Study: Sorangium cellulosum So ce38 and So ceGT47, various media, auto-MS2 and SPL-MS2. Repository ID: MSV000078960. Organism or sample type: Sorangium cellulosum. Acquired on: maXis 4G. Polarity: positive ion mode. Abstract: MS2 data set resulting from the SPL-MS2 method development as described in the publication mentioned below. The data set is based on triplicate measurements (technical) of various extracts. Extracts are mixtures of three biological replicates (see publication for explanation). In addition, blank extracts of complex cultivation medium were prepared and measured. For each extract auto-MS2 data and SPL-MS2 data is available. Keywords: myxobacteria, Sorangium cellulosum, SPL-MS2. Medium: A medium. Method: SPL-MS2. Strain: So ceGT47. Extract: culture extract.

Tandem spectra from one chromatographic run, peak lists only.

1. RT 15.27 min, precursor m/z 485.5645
463.3422 , 1.000
464.3431 , 0.410
423.3225 , 0.297
467.3098 , 0.259
425.3021 , 0.247

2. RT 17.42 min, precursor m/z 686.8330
547.5069 , 1.000
548.5099 , 0.354
395.2546 , 0.169
305.2843 , 0.142
643.5073 , 0.139
306.2780 , 0.063
383.2565 , 0.054
549.5175 , 0.053
521.4913 , 0.045
249.2599 , 0.044

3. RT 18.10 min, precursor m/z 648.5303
509.4915 , 1.000
510.4942 , 0.262
622.5140 , 0.149
605.4865 , 0.100
268.2658 , 0.090
269.2826 , 0.084
606.4904 , 0.071
648.5320 , 0.062
623.5147 , 0.061
225.2220 , 0.053

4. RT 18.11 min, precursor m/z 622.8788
579.4736 , 1.000
255.2682 , 0.954
269.2836 , 0.790
580.4752 , 0.349
271.2622 , 0.286
369.2396 , 0.253
270.2877 , 0.247
481.4967 , 0.214
285.2791 , 0.166
256.2708 , 0.134

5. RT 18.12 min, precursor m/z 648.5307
509.4916 , 1.000
510.4955 , 0.365
605.4869 , 0.194
269.2833 , 0.115
268.2628 , 0.113
606.4915 , 0.088
279.2679 , 0.074
383.2554 , 0.071
511.5003 , 0.071
579.4734 , 0.059

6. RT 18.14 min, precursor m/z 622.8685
579.4723 , 1.000
255.2676 , 0.946
269.2840 , 0.592
271.2618 , 0.373
369.2374 , 0.333
580.4777 , 0.287
285.2801 , 0.159
481.4939 , 0.151
256.2726 , 0.123
270.2876 , 0.112

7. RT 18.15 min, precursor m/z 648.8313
509.4918 , 1.000
510.4940 , 0.347
605.4871 , 0.156
268.2627 , 0.128
383.2550 , 0.106
269.2860 , 0.100
285.2788 , 0.061
511.5006 , 0.059
255.2668 , 0.054
579.4723 , 0.049

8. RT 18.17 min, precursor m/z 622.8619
255.2686 , 1.000
579.4739 , 0.995
269.2839 , 0.616
271.2636 , 0.398
369.2383 , 0.385
580.4754 , 0.374
270.2865 , 0.253
481.4965 , 0.243
256.2733 , 0.231
285.2773 , 0.217

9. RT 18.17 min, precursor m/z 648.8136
509.4917 , 1.000
510.4948 , 0.322
605.4871 , 0.212
268.2637 , 0.094
606.4908 , 0.093
383.2550 , 0.086
511.4978 , 0.077
269.2837 , 0.076
279.2671 , 0.073
285.2764 , 0.067

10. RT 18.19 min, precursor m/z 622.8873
255.2683 , 1.000
579.4724 , 0.838
269.2829 , 0.754
369.2378 , 0.328
580.4755 , 0.302
271.2623 , 0.292
256.2719 , 0.230
270.2877 , 0.212
285.2775 , 0.188
481.4943 , 0.140

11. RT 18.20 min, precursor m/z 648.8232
509.4904 , 1.000
510.4933 , 0.312
605.4901 , 0.172
269.2845 , 0.118
579.4754 , 0.099
285.2784 , 0.093
606.4944 , 0.084
511.4963 , 0.075
279.2667 , 0.069
211.2419 , 0.057

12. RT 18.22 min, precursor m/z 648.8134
509.4908 , 1.000
510.4930 , 0.281
269.2845 , 0.176
622.5134 , 0.168
605.4864 , 0.150
268.2651 , 0.115
511.4974 , 0.100
279.2706 , 0.080
623.5143 , 0.070
606.4874 , 0.068

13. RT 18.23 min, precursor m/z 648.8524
509.4917 , 1.000
510.4936 , 0.412
605.4871 , 0.229
622.5146 , 0.191
269.2831 , 0.166
279.2664 , 0.123
511.4953 , 0.098
623.5191 , 0.088
285.2768 , 0.086
268.2630 , 0.073

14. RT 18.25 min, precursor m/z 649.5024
509.4913 , 1.000
510.4953 , 0.489
605.4886 , 0.230
269.2831 , 0.216
622.5131 , 0.196
623.5170 , 0.145
268.2641 , 0.136
606.4914 , 0.095
285.2793 , 0.078
624.5176 , 0.078

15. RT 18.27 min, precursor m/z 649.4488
509.4906 , 1.000
510.4945 , 0.416
605.4879 , 0.250
622.5153 , 0.180
606.4914 , 0.173
268.2634 , 0.131
623.5184 , 0.118
269.2823 , 0.114
383.2552 , 0.108
395.2548 , 0.079

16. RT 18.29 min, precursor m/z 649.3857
509.4897 , 1.000
510.4940 , 0.482
605.4875 , 0.266
622.5142 , 0.203
269.2834 , 0.197
606.4909 , 0.144
279.2670 , 0.127
623.5168 , 0.099
383.2549 , 0.087
268.2650 , 0.080

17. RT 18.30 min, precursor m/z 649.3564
509.4898 , 1.000
510.4948 , 0.308
622.5161 , 0.202
605.4886 , 0.184
279.2679 , 0.134
269.2828 , 0.127
623.5176 , 0.127
511.4987 , 0.095
606.4933 , 0.087
268.2614 , 0.066

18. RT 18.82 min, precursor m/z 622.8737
255.2681 , 1.000
579.4737 , 0.790
269.2834 , 0.766
271.2625 , 0.280
369.2397 , 0.250
580.4778 , 0.248
256.2718 , 0.174
285.2790 , 0.169
481.4936 , 0.168
270.2873 , 0.133

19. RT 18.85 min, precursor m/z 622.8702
255.2681 , 1.000
579.4727 , 0.813
269.2837 , 0.730
271.2629 , 0.406
580.4750 , 0.359
369.2400 , 0.296
285.2778 , 0.252
256.2710 , 0.179
481.4967 , 0.174
383.2531 , 0.125

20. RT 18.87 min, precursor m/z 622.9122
255.2678 , 1.000
579.4727 , 0.830
269.2840 , 0.812
580.4754 , 0.388
271.2632 , 0.304
369.2414 , 0.259
270.2862 , 0.247
285.2780 , 0.215
256.2705 , 0.189
581.4823 , 0.165

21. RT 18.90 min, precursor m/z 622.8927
579.4728 , 1.000
255.2683 , 0.881
269.2835 , 0.621
580.4769 , 0.345
369.2395 , 0.335
271.2628 , 0.279
256.2720 , 0.268
285.2786 , 0.187
270.2878 , 0.176
581.4782 , 0.126

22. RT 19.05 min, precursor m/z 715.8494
574.5538 , 1.000
556.5434 , 0.537
304.2999 , 0.501
575.5558 , 0.381
348.3258 , 0.287
557.5474 , 0.264
572.5374 , 0.113
576.5592 , 0.113
305.3044 , 0.080
349.3286 , 0.078

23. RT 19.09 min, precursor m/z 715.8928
574.5536 , 1.000
556.5439 , 0.496
575.5566 , 0.419
304.2992 , 0.327
348.3243 , 0.286
557.5462 , 0.239
305.3016 , 0.109
349.3272 , 0.093
697.5599 , 0.082
576.5591 , 0.078

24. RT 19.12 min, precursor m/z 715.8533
574.5537 , 1.000
556.5438 , 0.562
304.2990 , 0.450
575.5568 , 0.355
557.5464 , 0.279
348.3250 , 0.271
576.5623 , 0.101
305.3021 , 0.101
349.3289 , 0.081
697.5643 , 0.067

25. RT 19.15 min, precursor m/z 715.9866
574.5539 , 1.000
556.5433 , 0.551
575.5567 , 0.459
304.2994 , 0.362
348.3258 , 0.275
557.5461 , 0.234
305.3016 , 0.096
697.5621 , 0.095
576.5593 , 0.089
558.5497 , 0.077

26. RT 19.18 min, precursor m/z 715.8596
574.5533 , 1.000
556.5429 , 0.517
304.2994 , 0.392
575.5569 , 0.374
557.5458 , 0.226
348.3258 , 0.218
576.5593 , 0.095
697.5638 , 0.062
305.3029 , 0.061
572.5335 , 0.060

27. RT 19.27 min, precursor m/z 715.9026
574.5536 , 1.000
556.5432 , 0.541
575.5570 , 0.455
304.2993 , 0.379
348.3255 , 0.244
557.5478 , 0.194
576.5610 , 0.112
305.3036 , 0.091
349.3275 , 0.085
697.5629 , 0.076

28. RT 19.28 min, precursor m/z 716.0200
574.5542 , 1.000
556.5424 , 0.518
575.5572 , 0.350
304.2991 , 0.344
348.3251 , 0.226
557.5461 , 0.199
576.5605 , 0.080
305.3029 , 0.072
349.3283 , 0.063
287.2732 , 0.060

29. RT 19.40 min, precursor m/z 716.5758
574.5536 , 1.000
575.5571 , 0.512
556.5435 , 0.476
304.2992 , 0.359
348.3252 , 0.216
557.5466 , 0.191
305.3029 , 0.143
262.2536 , 0.130
576.5600 , 0.097
575.5012 , 0.074

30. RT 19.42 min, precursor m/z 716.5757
574.5541 , 1.000
575.5579 , 0.488
556.5436 , 0.471
304.3001 , 0.381
348.3244 , 0.266
262.2523 , 0.224
557.5462 , 0.221
636.5297 , 0.095
576.5611 , 0.092
305.3040 , 0.088

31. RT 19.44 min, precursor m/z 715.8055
574.5542 , 1.000
556.5434 , 0.445
262.2530 , 0.383
304.2988 , 0.372
575.5574 , 0.327
348.3251 , 0.205
557.5464 , 0.188
534.4852 , 0.115
516.4738 , 0.098
636.5317 , 0.078

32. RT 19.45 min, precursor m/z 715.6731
574.5533 , 1.000
556.5433 , 0.545
262.2527 , 0.389
575.5572 , 0.338
304.2994 , 0.279
348.3239 , 0.226
557.5462 , 0.213
516.4758 , 0.161
576.5591 , 0.148
263.2541 , 0.144

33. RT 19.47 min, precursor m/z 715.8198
574.5538 , 1.000
556.5437 , 0.616
304.2996 , 0.479
575.5578 , 0.405
262.2522 , 0.341
348.3248 , 0.327
557.5442 , 0.320
534.4864 , 0.143
636.5283 , 0.138
697.5599 , 0.105

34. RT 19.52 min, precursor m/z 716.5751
574.5533 , 1.000
556.5432 , 0.647
304.2987 , 0.454
575.5571 , 0.431
557.5450 , 0.292
348.3245 , 0.291
636.5315 , 0.220
576.5604 , 0.121
349.3278 , 0.120
305.3044 , 0.110

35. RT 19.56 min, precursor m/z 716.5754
574.5538 , 1.000
556.5425 , 0.612
262.2523 , 0.572
575.5568 , 0.417
304.2990 , 0.343
348.3247 , 0.304
516.4754 , 0.219
557.5458 , 0.203
534.4846 , 0.156
575.5003 , 0.153

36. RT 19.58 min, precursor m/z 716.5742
262.2530 , 1.000
574.5536 , 0.772
556.5435 , 0.400
516.4763 , 0.360
304.2994 , 0.357
575.5590 , 0.338
557.5472 , 0.277
263.2568 , 0.249
534.4860 , 0.228
348.3262 , 0.182

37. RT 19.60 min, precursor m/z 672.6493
636.5289 , 1.000
637.5325 , 0.430
653.4364 , 0.430
340.2911 , 0.350
534.4204 , 0.342
531.4734 , 0.285
535.5096 , 0.259
559.3985 , 0.243
333.2006 , 0.224
622.5186 , 0.224

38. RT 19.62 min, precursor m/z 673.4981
673.4987 , 1.000
671.4821 , 0.535
636.5285 , 0.249
637.5350 , 0.172
531.4736 , 0.122
613.4737 , 0.083
267.1586 , 0.062
383.2559 , 0.062
605.4664 , 0.050

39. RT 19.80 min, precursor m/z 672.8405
531.4755 , 1.000
532.4780 , 0.572
636.5312 , 0.182
533.4849 , 0.132
637.5363 , 0.102
467.3678 , 0.075
279.2689 , 0.052
313.2716 , 0.047
535.5055 , 0.045

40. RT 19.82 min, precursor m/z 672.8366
531.4752 , 1.000
532.4791 , 0.375
636.5330 , 0.125
533.4810 , 0.102
637.5306 , 0.090
278.2480 , 0.088
313.2683 , 0.060
314.2725 , 0.056
306.2820 , 0.055
228.1335 , 0.044

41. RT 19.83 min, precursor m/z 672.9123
531.4755 , 1.000
532.4786 , 0.448
636.5306 , 0.166
227.1280 , 0.113
533.4803 , 0.078
335.2197 , 0.070
341.3010 , 0.067
352.2577 , 0.055
351.2531 , 0.049
637.5391 , 0.046

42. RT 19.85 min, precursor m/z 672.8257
531.4763 , 1.000
532.4790 , 0.416
636.5345 , 0.163
533.4792 , 0.120
637.5325 , 0.078
227.1277 , 0.074
613.4822 , 0.071
263.2340 , 0.069
278.2465 , 0.066
467.3695 , 0.055

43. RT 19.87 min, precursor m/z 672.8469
531.4747 , 1.000
532.4775 , 0.368
636.5316 , 0.154
533.4820 , 0.126
637.5335 , 0.071
608.5623 , 0.062
228.1298 , 0.059
279.2667 , 0.059
261.2584 , 0.055
534.4825 , 0.054

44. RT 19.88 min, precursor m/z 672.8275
531.4753 , 1.000
532.4787 , 0.522
533.4819 , 0.160
636.5311 , 0.153
637.5335 , 0.072
278.2491 , 0.071
333.2027 , 0.064
306.2817 , 0.052
339.2879 , 0.047
391.2402 , 0.045

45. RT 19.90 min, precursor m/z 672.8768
531.4755 , 1.000
532.4785 , 0.491
636.5316 , 0.186
533.4801 , 0.138
637.5364 , 0.104
335.2200 , 0.063
622.5122 , 0.059
278.2468 , 0.048
279.2693 , 0.040

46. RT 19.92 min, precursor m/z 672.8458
531.4751 , 1.000
532.4790 , 0.387
533.4829 , 0.101
636.5328 , 0.086
395.2562 , 0.050
637.5305 , 0.050
278.2470 , 0.049
279.2643 , 0.048
227.1280 , 0.042
575.5025 , 0.040

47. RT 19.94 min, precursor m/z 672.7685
531.4751 , 1.000
532.4774 , 0.513
636.5300 , 0.217
533.4845 , 0.131
637.5375 , 0.103
278.2468 , 0.073
622.5135 , 0.068
355.2784 , 0.057
638.5351 , 0.047
617.5056 , 0.046

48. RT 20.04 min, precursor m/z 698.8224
557.4913 , 1.000
558.4938 , 0.578
636.5313 , 0.295
559.5019 , 0.118
556.5087 , 0.106
560.5046 , 0.078
637.5344 , 0.068
673.5027 , 0.062
304.2638 , 0.060
561.5178 , 0.050

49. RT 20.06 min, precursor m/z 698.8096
557.4915 , 1.000
558.4944 , 0.449
636.5298 , 0.193
559.5026 , 0.119
637.5364 , 0.097
561.5206 , 0.094
556.5048 , 0.086
306.2794 , 0.074
279.2702 , 0.065
305.2681 , 0.059

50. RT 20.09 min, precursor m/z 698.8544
557.4911 , 1.000
558.4938 , 0.373
636.5321 , 0.144
559.4965 , 0.111
637.5311 , 0.092
395.2605 , 0.072
279.2684 , 0.062
556.5049 , 0.061
622.5143 , 0.055

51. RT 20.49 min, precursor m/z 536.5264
281.0512 , 1.000
326.9655 , 0.281
533.4514 , 0.266
415.0362 , 0.257
341.0172 , 0.230
534.4540 , 0.226
282.0505 , 0.222
416.0343 , 0.212
299.0617 , 0.171
223.0632 , 0.164

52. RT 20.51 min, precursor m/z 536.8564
281.0508 , 1.000
415.0357 , 0.375
299.0614 , 0.246
282.0516 , 0.224
326.9639 , 0.178
341.0170 , 0.170
283.0472 , 0.132
417.0332 , 0.123
221.0852 , 0.119
416.0392 , 0.089
